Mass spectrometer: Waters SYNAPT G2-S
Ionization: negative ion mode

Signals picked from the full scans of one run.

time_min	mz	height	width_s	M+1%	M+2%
2.96	565.029	2.7e3	5	-	-
2.96	201.113	2.3e3	5	-	-
2.96	204.068	2.0e3	10	-	-
2.96	193.050	1.7e3	18	-	-
2.96	372.143	1.2e3	12	-	-
2.96	448.086	1.2e3	6	-	-
2.96	183.102	1.2e3	9	-	-
2.96	415.143	8.4e2	5	-	-
2.96	265.073	7.8e2	8	-	-
2.96	354.037	4.0e2	8	-	-
2.98	219.123	4.4e3	5	-	-
2.98	299.056	3.8e3	4	-	-
2.98	359.135	3.3e3	5	-	-
2.98	307.140	3.2e3	6	-	-
2.98	467.060	3.0e3	6	-	-
2.98	119.050	1.8e3	5	-	-
2.98	301.087	1.6e3	3	-	-
2.98	1003.211	1.5e3	3	-	-
2.98	497.076	1.1e3	15	-	-
2.98	257.139	7.0e2	11	-	-
3.00	171.102	5.0e3	13	11	-
3.00	416.193	3.3e3	4	-	-
3.00	256.120	2.6e3	4	-	-
3.00	595.133	2.0e3	6	29	-
3.00	491.156	1.8e3	3	-	-
3.00	375.130	1.6e3	9	-	-
3.00	828.222	9.9e2	4	-	-
3.00	424.163	8.8e2	6	-	-
3.00	451.117	6.7e2	4	-	-
3.00	397.112	6.3e2	9	-	-
3.00	481.101	5.0e2	17	-	-
3.00	339.109	4.2e2	11	-	-
3.00	284.150	2.9e2	12	-	-
3.02	416.157	4.1e3	4	-	-
3.02	318.138	3.7e3	4	-	-
3.02	427.198	2.9e3	5	27	-
3.02	239.091	2.4e3	5	-	-
3.02	347.171	2.2e3	9	-	-
3.02	206.082	2.2e3	4	-	-
3.02	155.107	1.8e3	10	-	-
3.02	342.100	1.4e3	4	-	-
3.02	319.213	1.1e3	3	-	-
3.02	196.061	9.7e2	5	-	-
3.02	289.167	8.6e2	10	-	-
3.02	285.040	7.1e2	6	-	-
3.02	225.113	6.7e2	10	-	-
3.02	329.124	6.4e2	11	-	-
3.02	297.172	5.0e2	5	-	-
3.02	418.167	4.4e2	6	-	-
3.02	268.119	3.5e2	5	-	-
3.02	193.085	3.3e2	5	-	-
3.03	120.045	3.9e3	4	-	-
3.03	283.061	2.9e3	4	-	-
3.03	413.146	2.5e3	8	-	-
3.03	136.040	1.9e3	4	-	-
3.03	362.166	7.2e2	5	-	-
3.03	213.113	5.8e2	4	-	-
3.03	268.038	4.9e2	8	-	-
3.03	344.117	4.4e2	16	-	-
3.05	303.109	3.3e3	4	-	-
3.05	173.081	1.3e3	4	-	-
3.05	536.131	9.5e2	5	-	-
3.05	187.097	8.3e2	5	-	-
3.05	1033.217	7.5e2	5	42	-
3.05	363.075	4.3e2	24	-	-
3.05	415.198	4.3e2	4	-	-
3.05	427.162	4.0e2	9	-	-
3.05	413.181	4.0e2	13	-	-
3.05	443.157	3.6e2	4	-	-
3.05	151.040	3.4e2	17	-	-
3.07	380.175	1.7e3	7	32	-
3.07	129.092	1.6e3	4	-	-
3.07	331.141	5.7e2	11	-	-
3.07	257.083	5.0e2	6	-	-
3.07	290.017	3.8e2	6	-	-
3.07	315.055	3.7e2	7	-	-
3.07	116.035	3.3e2	4	-	-
3.07	124.048	2.9e2	21	-	-
3.07	265.108	2.9e2	11	-	-
3.08	545.062	4.7e3	4	-	-
3.08	113.024	4.5e3	4	-	-
3.08	567.044	3.9e3	4	27	-
3.08	397.151	3.0e3	5	-	-
3.08	294.098	2.9e3	4	-	-
3.08	165.019	2.6e3	4	-	-
3.08	475.090	2.4e3	4	-	-
3.08	403.161	1.5e3	5	-	-
3.08	287.150	1.3e3	10	-	-
3.08	341.090	8.9e2	3	-	-
3.08	250.108	7.2e2	7	-	-
3.08	524.218	7.0e2	7	-	-
3.08	461.111	6.1e2	8	-	-
3.08	387.106	5.7e2	4	-	-
3.08	359.073	4.8e2	4	-	-
3.10	199.097	5.0e3	5	-	-
3.10	289.166	2.9e3	8	19	-
3.10	469.076	2.5e3	6	21	-
3.10	346.097	2.1e3	8	17	-
3.10	365.181	1.9e3	11	-	-
3.10	292.047	1.6e3	6	-	-
3.10	258.135	1.6e3	6	-	-
3.10	346.134	1.6e3	6	-	-
3.10	204.998	1.5e3	16	-	-
3.10	272.022	1.4e3	5	-	-
3.10	518.168	1.2e3	5	-	-
3.10	405.212	8.5e2	3	-	-
3.10	485.050	8.0e2	7	-	-
3.10	313.166	6.9e2	23	-	-
3.10	231.087	6.9e2	5	-	-
3.10	515.082	6.9e2	6	-	-
3.10	321.155	6.2e2	4	-	-
3.10	467.154	4.4e2	12	-	-
3.10	287.060	4.4e2	11	-	-
3.10	328.141	4.3e2	5	-	-
3.10	299.148	4.1e2	24	-	-
3.10	379.142	3.1e2	10	-	-
3.10	178.087	2.9e2	8	-	-
3.12	405.120	4.4e3	5	-	-
3.12	433.078	2.5e3	5	-	-
3.12	223.061	1.8e3	4	-	-
3.12	565.122	1.4e3	8	-	-
3.12	373.151	1.2e3	6	-	-
3.12	218.085	7.4e2	6	-	-
3.12	240.085	5.9e2	7	-	-
3.12	333.121	4.5e2	14	-	-
3.12	338.041	4.1e2	19	-	-
3.12	366.023	3.9e2	58	-	-
3.12	648.232	3.8e2	8	-	-
3.12	101.024	3.0e2	16	-	-
3.15	209.046	1.4e3	4	-	-
3.15	283.155	8.9e2	7	-	-
3.15	124.007	8.7e2	6	-	-
3.15	229.108	8.7e2	7	-	-
3.15	339.055	7.9e2	31	-	-
3.15	302.054	7.4e2	8	-	-
3.15	367.015	4.3e2	21	-	-
3.15	282.097	4.1e2	7	-	-
3.15	374.129	3.6e2	7	-	-
3.15	427.107	3.5e2	15	-	-
3.15	303.055	3.3e2	11	-	-
3.15	372.150	3.0e2	12	-	-
3.15	343.138	3.0e2	23	-	-
3.16	183.102	4.7e3	5	-	-
3.16	399.167	3.9e3	6	-	-
3.16	404.183	2.8e3	3	-	-
3.16	379.213	2.2e3	3	-	-
3.16	262.112	2.2e3	5	-	-
3.16	307.140	2.0e3	4	-	-
3.16	211.061	1.7e3	5	-	-
3.16	307.176	1.7e3	4	-	-
3.16	306.140	1.3e3	8	-	-
3.16	615.222	9.9e2	3	-	-
3.16	361.132	7.8e2	8	-	-
3.16	379.177	5.7e2	20	-	-
3.16	315.182	5.4e2	10	-	-
3.16	411.131	5.2e2	16	-	-
3.16	239.130	3.7e2	6	-	-
3.18	431.193	4.4e3	4	16	-
3.18	248.093	3.5e3	4	-	-
3.18	429.177	1.1e3	5	-	-
3.18	547.149	8.4e2	5	-	-
3.18	382.191	8.1e2	5	-	-
3.18	489.142	6.2e2	4	-	-
3.18	133.069	6.0e2	5	-	-
3.18	185.118	3.9e2	10	-	-
3.20	358.151	2.6e3	4	-	-
3.20	308.153	2.3e3	4	-	-
3.20	273.172	1.9e3	7	-	-
3.20	171.102	1.4e3	5	-	-
3.20	243.124	1.1e3	9	-	-
3.20	467.083	1.1e3	3	-	-
3.20	199.134	9.5e2	4	-	-
3.20	162.022	7.6e2	7	-	-
3.20	215.129	6.4e2	15	-	-
3.20	157.087	5.8e2	3	-	-
3.20	238.109	5.7e2	3	-	-
3.20	350.091	5.4e2	7	-	-
3.20	527.053	3.2e2	10	-	-
3.22	439.161	2.7e3	4	24	-
3.22	508.223	1.4e3	6	-	-
3.22	418.210	1.3e3	6	-	-
3.22	417.214	9.2e2	7	-	-
3.22	200.130	8.4e2	4	-	-
3.22	389.146	8.2e2	7	28	-
3.22	383.132	7.9e2	5	-	-
3.22	502.177	4.4e2	7	-	-
3.22	212.093	4.3e2	9	-	-
3.23	303.097	5.1e3	4	-	-
3.23	158.061	4.6e3	4	-	-
3.23	625.143	4.3e3	17	31	-
3.23	195.114	3.8e3	3	-	-
3.23	217.144	3.5e3	4	-	-
3.23	401.064	3.1e3	4	-	-
3.23	403.161	2.6e3	4	-	-
3.23	461.073	2.2e3	4	-	-
3.23	324.017	1.4e3	4	-	-
3.23	142.066	1.1e3	4	-	-
3.23	256.030	8.8e2	4	-	-
3.23	695.176	8.2e2	26	-	-
3.23	539.124	7.6e2	11	39	-
